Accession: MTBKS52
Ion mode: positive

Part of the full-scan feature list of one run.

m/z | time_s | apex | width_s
110.018 | 305 | 2.5e1 | 3
113.968 | 305 | 3.1e1 | 6
111.978 | 305 | 8.8e0 | 3
130.972 | 306 | 7.8e1 | 8
182.972 | 306 | 1.6e1 | 3
141.962 | 306 | 5.1e1 | 7
489.240 | 308 | 6.1e0 | 3
154.990 | 309 | 1.6e1 | 5
102.010 | 309 | 7.5e0 | 6
171.986 | 311 | 2.2e1 | 4
113.971 | 311 | 4.3e1 | 5
325.143 | 312 | 1.2e1 | 4
112.018 | 313 | 3.4e1 | 5
128.953 | 313 | 3.0e1 | 4
129.041 | 313 | 1.4e1 | 9
201.015 | 314 | 1.3e1 | 5
123.046 | 315 | 1.6e1 | 4
741.251 | 315 | 1.4e1 | 5
130.012 | 315 | 1.2e1 | 6
130.969 | 316 | 7.5e1 | 4
110.018 | 316 | 2.2e1 | 10
1533.254 | 318 | 2.8e1 | 3
637.150 | 318 | 1.1e1 | 3
525.117 | 319 | 6.2e1 | 5
494.360 | 319 | 3.4e1 | 4
830.182 | 319 | 6.5e1 | 5
522.266 | 320 | 4.9e1 | 6
565.185 | 320 | 2.0e1 | 3
114.979 | 320 | 9.1e0 | 4
186.964 | 321 | 6.4e1 | 3
112.523 | 321 | 9.1e0 | 6
128.956 | 322 | 3.5e1 | 11
994.349 | 322 | 1.3e1 | 3
102.025 | 324 | 2.9e1 | 6
185.121 | 324 | 2.8e1 | 4
835.276 | 324 | 4.9e1 | 5
156.980 | 324 | 1.6e1 | 4
130.967 | 325 | 8.5e1 | 10
141.964 | 326 | 4.7e1 | 7
112.022 | 326 | 3.5e1 | 11
110.022 | 326 | 3.4e1 | 21
112.018 | 326 | 3.5e1 | 7
141.960 | 327 | 3.7e1 | 4
111.518 | 327 | 8.2e0 | 5
188.962 | 327 | 6.1e0 | 5
241.914 | 328 | 7.1e0 | 5
113.967 | 329 | 4.0e1 | 3
114.977 | 329 | 1.1e1 | 5
182.990 | 331 | 3.2e1 | 3
139.049 | 331 | 7.6e0 | 3
495.140 | 331 | 3.8e1 | 3
833.641 | 331 | 9.1e0 | 4
141.964 | 332 | 4.4e1 | 6
722.200 | 332 | 2.2e1 | 4
112.008 | 332 | 1.9e1 | 3
514.136 | 332 | 1.5e1 | 5
736.230 | 333 | 5.0e1 | 3
141.953 | 333 | 2.3e1 | 6
172.997 | 333 | 5.1e0 | 4
128.955 | 334 | 5.1e1 | 6
557.173 | 334 | 1.1e2 | 3
130.972 | 334 | 8.8e1 | 17
102.030 | 335 | 1.3e1 | 10
595.279 | 335 | 2.1e1 | 4
113.967 | 337 | 3.6e1 | 8
100.507 | 337 | 1.7e1 | 5
858.287 | 337 | 5.1e0 | 3
112.517 | 338 | 6.5e0 | 5
701.222 | 338 | 6.1e0 | 6
184.986 | 339 | 2.0e1 | 5
111.513 | 339 | 7.1e0 | 4
186.962 | 339 | 6.7e1 | 6
102.014 | 340 | 1.6e1 | 5
821.187 | 340 | 5.1e0 | 5
112.016 | 341 | 4.1e1 | 5
145.956 | 341 | 1.2e1 | 4
102.089 | 342 | 7.1e0 | 3
169.969 | 342 | 1.6e1 | 4
711.182 | 343 | 8.1e1 | 5
742.174 | 343 | 1.5e1 | 4
126.969 | 343 | 6.1e0 | 6
128.970 | 344 | 2.4e1 | 2
199.995 | 345 | 1.2e1 | 3
101.045 | 347 | 9.1e0 | 5
128.961 | 348 | 3.7e1 | 3
285.080 | 348 | 5.1e0 | 4
580.158 | 349 | 4.0e1 | 6
154.998 | 349 | 1.8e1 | 5
139.018 | 349 | 8.1e0 | 5
102.031 | 349 | 1.4e1 | 8
111.984 | 349 | 1.3e1 | 4
113.970 | 350 | 4.5e1 | 4
557.169 | 351 | 1.0e2 | 3
141.961 | 351 | 5.1e1 | 11
151.950 | 351 | 1.2e1 | 4
113.966 | 352 | 4.9e1 | 8
156.955 | 352 | 9.7e0 | 4
145.927 | 352 | 8.1e0 | 4
832.237 | 355 | 8.1e0 | 3
130.011 | 356 | 1.6e1 | 4
100.510 | 357 | 2.1e1 | 15
112.523 | 357 | 1.0e1 | 9
930.450 | 357 | 5.1e0 | 5
1464.459 | 358 | 2.8e1 | 4
111.517 | 358 | 1.1e1 | 3
158.006 | 359 | 3.3e1 | 10
154.989 | 360 | 1.7e1 | 4
112.016 | 360 | 4.2e1 | 3
102.012 | 360 | 9.1e0 | 4
171.998 | 361 | 2.4e1 | 3
112.019 | 362 | 4.6e1 | 6
159.971 | 362 | 1.9e1 | 3
504.167 | 364 | 9.5e1 | 4
102.017 | 364 | 1.9e1 | 3
515.120 | 366 | 1.4e1 | 3
527.149 | 367 | 1.8e1 | 6
640.182 | 367 | 1.1e1 | 3
131.982 | 367 | 9.1e0 | 4
179.150 | 367 | 5.1e0 | 5
630.143 | 368 | 1.5e1 | 4
130.965 | 368 | 9.0e1 | 7
156.971 | 368 | 2.6e1 | 8
759.231 | 369 | 9.1e0 | 6
151.954 | 369 | 5.6e0 | 4
130.971 | 369 | 1.0e2 | 28
172.981 | 371 | 1.1e1 | 8
113.967 | 371 | 3.3e1 | 5
145.923 | 371 | 1.0e1 | 6
102.027 | 372 | 1.2e1 | 3
112.962 | 372 | 7.6e0 | 6
102.009 | 372 | 1.0e1 | 4
483.188 | 372 | 5.5e0 | 3
141.967 | 373 | 6.1e1 | 5
110.021 | 373 | 3.6e1 | 8
801.275 | 373 | 2.3e1 | 4
761.215 | 373 | 1.5e1 | 3
447.220 | 374 | 1.2e1 | 4
139.020 | 374 | 1.0e1 | 3
1461.154 | 375 | 9.1e0 | 5
186.959 | 376 | 7.6e1 | 4
128.957 | 376 | 4.7e1 | 18
171.994 | 376 | 3.1e1 | 7
505.160 | 376 | 4.8e1 | 3
149.965 | 376 | 2.3e1 | 4
289.208 | 377 | 7.0e1 | 3
434.247 | 377 | 1.8e1 | 6
689.222 | 377 | 8.5e1 | 6
141.962 | 378 | 5.6e1 | 4
102.033 | 379 | 1.0e1 | 6
112.022 | 380 | 4.4e1 | 4
797.281 | 384 | 5.2e1 | 3
110.019 | 385 | 3.0e1 | 5
130.967 | 386 | 8.9e1 | 6
186.965 | 387 | 9.3e1 | 5
100.515 | 387 | 1.6e1 | 6
130.972 | 387 | 1.0e2 | 6
143.966 | 389 | 2.0e1 | 5
141.963 | 389 | 6.2e1 | 16
730.221 | 389 | 1.3e1 | 4
153.959 | 389 | 9.1e0 | 5
111.519 | 390 | 1.6e1 | 5
130.971 | 391 | 1.0e2 | 8
101.049 | 391 | 9.1e0 | 7
111.984 | 393 | 1.7e1 | 6
182.982 | 393 | 2.0e1 | 6
130.012 | 394 | 1.8e1 | 4
128.960 | 394 | 4.1e1 | 4
102.016 | 395 | 1.3e1 | 7
115.959 | 395 | 8.9e0 | 3
171.993 | 395 | 2.7e1 | 13
184.991 | 396 | 3.1e1 | 8
149.952 | 396 | 2.1e1 | 14
155.001 | 396 | 2.3e1 | 4
128.952 | 397 | 4.1e1 | 5
156.963 | 397 | 2.0e1 | 5
100.516 | 399 | 1.4e1 | 6
139.982 | 399 | 1.0e1 | 5
112.017 | 402 | 5.6e1 | 14
184.981 | 402 | 2.1e1 | 3
208.945 | 402 | 8.1e0 | 5
159.967 | 402 | 2.2e1 | 4
113.968 | 403 | 3.9e1 | 12
182.989 | 403 | 2.3e1 | 5
143.967 | 403 | 1.5e1 | 4
130.973 | 404 | 9.8e1 | 7
110.020 | 405 | 3.2e1 | 4
100.006 | 406 | 5.4e0 | 5
102.092 | 406 | 1.0e1 | 6
139.032 | 408 | 1.2e1 | 5
188.954 | 408 | 5.1e0 | 4
102.011 | 409 | 1.2e1 | 3
210.919 | 410 | 1.1e1 | 4
131.977 | 411 | 1.0e1 | 4
186.962 | 411 | 8.8e1 | 12
128.959 | 411 | 4.2e1 | 11
129.044 | 411 | 1.5e1 | 2
111.985 | 412 | 1.1e1 | 5
139.029 | 413 | 1.3e1 | 5
141.964 | 415 | 5.8e1 | 3
110.020 | 415 | 5.0e1 | 12
201.015 | 415 | 1.2e1 | 6
182.987 | 416 | 2.7e1 | 8
112.520 | 416 | 1.2e1 | 5
128.958 | 417 | 4.0e1 | 3
158.004 | 417 | 3.8e1 | 6
186.961 | 418 | 8.0e1 | 3
112.020 | 418 | 5.1e1 | 6
128.953 | 419 | 3.7e1 | 4
113.009 | 419 | 8.0e0 | 3
139.016 | 421 | 1.1e1 | 3
111.525 | 422 | 1.9e1 | 6
128.959 | 422 | 4.4e1 | 4
153.979 | 422 | 8.1e0 | 4
143.958 | 423 | 1.8e1 | 5
139.024 | 424 | 1.2e1 | 3
117.960 | 425 | 5.1e0 | 6
141.963 | 426 | 7.2e1 | 6
527.163 | 426 | 6.4e1 | 4
154.991 | 430 | 3.3e1 | 2
115.965 | 430 | 7.4e0 | 6
110.022 | 431 | 4.4e1 | 8
149.956 | 431 | 1.5e1 | 3
141.960 | 432 | 5.4e1 | 5
102.091 | 432 | 7.1e0 | 4
1704.940 | 432 | 7.1e0 | 4
114.988 | 434 | 1.2e1 | 3
143.975 | 434 | 7.6e0 | 6
112.019 | 434 | 6.9e1 | 5
113.967 | 434 | 4.6e1 | 28
186.961 | 435 | 9.4e1 | 11
112.014 | 435 | 6.8e1 | 8
112.521 | 436 | 1.1e1 | 3
166.982 | 436 | 5.1e0 | 3
130.010 | 437 | 1.9e1 | 8
128.955 | 437 | 4.2e1 | 4
110.522 | 437 | 9.1e0 | 8
125.962 | 437 | 4.1e0 | 4
102.030 | 438 | 2.2e1 | 4
186.963 | 439 | 1.0e2 | 5
141.962 | 439 | 6.2e1 | 5
165.986 | 439 | 1.2e1 | 4
172.962 | 440 | 5.2e0 | 2
110.017 | 440 | 3.9e1 | 4
158.002 | 440 | 2.6e1 | 3
130.005 | 440 | 1.4e1 | 5
208.938 | 440 | 5.1e0 | 4
173.008 | 442 | 8.1e0 | 3
110.524 | 442 | 6.5e0 | 4
143.955 | 442 | 1.8e1 | 3
111.979 | 442 | 1.5e1 | 9
172.976 | 442 | 1.4e1 | 2
187.964 | 443 | 6.3e0 | 3
158.011 | 443 | 2.8e1 | 4
101.041 | 443 | 5.1e0 | 11
113.967 | 445 | 3.9e1 | 5
141.964 | 445 | 5.6e1 | 4
143.040 | 446 | 1.0e1 | 5
401.174 | 446 | 2.9e1 | 3
139.998 | 446 | 8.6e0 | 5
114.974 | 447 | 1.2e1 | 7
140.987 | 447 | 1.2e1 | 4
165.978 | 447 | 1.1e1 | 3
100.027 | 447 | 3.0e0 | 5
112.957 | 448 | 1.0e1 | 9
171.997 | 450 | 2.5e1 | 4
147.121 | 450 | 1.8e1 | 6
158.003 | 451 | 2.4e1 | 4
100.510 | 451 | 1.8e1 | 5
274.873 | 451 | 7.1e0 | 5
139.020 | 451 | 1.0e1 | 6
112.020 | 452 | 6.4e1 | 12
141.967 | 452 | 5.0e1 | 3
186.963 | 452 | 1.0e2 | 11
102.099 | 454 | 7.1e0 | 4
126.950 | 454 | 3.3e0 | 5
113.970 | 455 | 3.8e1 | 5
169.977 | 456 | 2.2e1 | 8
266.063 | 456 | 6.1e0 | 4
481.324 | 456 | 2.7e1 | 4
353.240 | 456 | 2.0e1 | 4
147.964 | 458 | 1.0e1 | 6
143.964 | 458 | 1.6e1 | 4
145.928 | 459 | 1.0e1 | 5
238.071 | 461 | 6.9e1 | 6
128.961 | 461 | 3.0e1 | 2
154.989 | 461 | 2.1e1 | 4
237.152 | 462 | 9.7e1 | 4
186.966 | 462 | 9.3e1 | 6
369.006 | 462 | 1.4e1 | 4
121.099 | 462 | 1.1e1 | 6
112.511 | 462 | 7.1e0 | 6
133.111 | 463 | 1.1e1 | 5
158.011 | 464 | 3.0e1 | 4
112.021 | 466 | 5.5e1 | 6
187.960 | 466 | 1.1e1 | 5
128.956 | 466 | 3.9e1 | 5
145.948 | 466 | 1.4e1 | 7
140.993 | 467 | 1.6e1 | 4
143.962 | 467 | 1.5e1 | 7
153.978 | 468 | 1.1e1 | 8
147.060 | 468 | 3.0e0 | 7
145.919 | 469 | 5.1e0 | 3
130.972 | 469 | 1.1e2 | 18
100.509 | 469 | 2.3e1 | 3
102.029 | 469 | 1.4e1 | 3
111.983 | 470 | 1.5e1 | 5
141.962 | 471 | 6.8e1 | 3
143.956 | 471 | 1.7e1 | 5
115.965 | 471 | 1.1e1 | 5
182.984 | 472 | 3.0e1 | 4
169.969 | 472 | 1.3e1 | 4
141.000 | 472 | 8.1e0 | 5
110.019 | 474 | 4.2e1 | 4
682.276 | 475 | 2.9e1 | 6
568.318 | 476 | 7.3e1 | 5
639.252 | 476 | 5.9e1 | 5
112.526 | 477 | 1.2e1 | 6
550.324 | 477 | 7.8e1 | 6
638.245 | 478 | 9.1e1 | 6
128.957 | 478 | 3.5e1 | 7
130.010 | 478 | 1.8e1 | 4
576.216 | 479 | 7.1e0 | 5
130.974 | 479 | 1.0e2 | 14
636.243 | 480 | 3.1e1 | 6
114.991 | 480 | 7.2e0 | 5
110.023 | 481 | 4.7e1 | 6
165.979 | 481 | 9.1e0 | 5
157.035 | 481 | 6.7e0 | 4
184.986 | 481 | 3.7e1 | 5
141.965 | 482 | 6.1e1 | 4
126.969 | 482 | 9.1e0 | 7
129.044 | 483 | 1.0e1 | 4
149.956 | 484 | 2.2e1 | 10
115.968 | 484 | 1.3e1 | 6
100.507 | 485 | 2.8e1 | 12
140.000 | 485 | 7.8e0 | 5
182.984 | 485 | 3.1e1 | 3
125.958 | 485 | 5.1e0 | 4
303.869 | 486 | 1.3e1 | 2
885.141 | 486 | 6.1e0 | 4
154.992 | 487 | 2.3e1 | 6
119.055 | 487 | 5.1e0 | 7
143.968 | 487 | 2.0e1 | 7
126.957 | 487 | 5.1e0 | 6
103.503 | 488 | 5.1e0 | 6
186.963 | 488 | 1.0e2 | 10
144.990 | 489 | 6.7e0 | 8
199.991 | 489 | 1.8e1 | 6
101.067 | 489 | 9.1e0 | 4
130.970 | 490 | 1.0e2 | 29
101.044 | 490 | 1.5e1 | 3
156.977 | 490 | 2.7e1 | 6
147.966 | 490 | 9.4e0 | 4
125.973 | 491 | 8.1e0 | 4
111.521 | 491 | 2.1e1 | 8
141.966 | 492 | 6.7e1 | 8
236.936 | 492 | 1.8e1 | 7
159.973 | 493 | 2.4e1 | 5
130.005 | 493 | 1.0e1 | 6
224.171 | 493 | 5.5e0 | 4
156.984 | 494 | 2.7e1 | 6
172.974 | 494 | 1.7e1 | 5
101.090 | 494 | 5.0e0 | 5
204.962 | 495 | 5.1e0 | 4
112.944 | 495 | 4.1e0 | 3
128.957 | 496 | 4.3e1 | 5
143.964 | 496 | 1.9e1 | 6
165.979 | 496 | 7.1e0 | 4
126.975 | 496 | 6.8e0 | 4
111.532 | 497 | 1.7e1 | 4
224.000 | 497 | 1.2e1 | 5
129.047 | 497 | 8.1e0 | 3
303.881 | 498 | 1.4e1 | 3
101.094 | 498 | 4.2e0 | 7
171.995 | 498 | 3.0e1 | 8
101.016 | 498 | 4.1e0 | 5
130.001 | 499 | 1.1e1 | 3
113.029 | 499 | 9.3e0 | 8
113.971 | 500 | 3.8e1 | 6
156.993 | 500 | 1.2e1 | 4
131.977 | 500 | 6.1e0 | 8
102.096 | 500 | 6.1e0 | 5
141.963 | 501 | 6.0e1 | 3
241.886 | 501 | 2.6e1 | 6
100.512 | 501 | 2.4e1 | 21
181.110 | 501 | 5.6e0 | 4
156.958 | 502 | 1.6e1 | 4
111.523 | 502 | 1.5e1 | 5
110.515 | 502 | 6.1e0 | 6
119.053 | 502 | 4.1e0 | 4
172.989 | 502 | 2.2e1 | 4
111.519 | 502 | 2.0e1 | 7
146.972 | 502 | 5.1e0 | 6
128.953 | 503 | 3.6e1 | 5
547.277 | 504 | 1.3e1 | 5
186.964 | 504 | 1.0e2 | 9
112.019 | 504 | 8.5e1 | 11
114.971 | 505 | 1.6e1 | 4
158.151 | 505 | 5.6e0 | 4
141.958 | 506 | 3.6e1 | 3
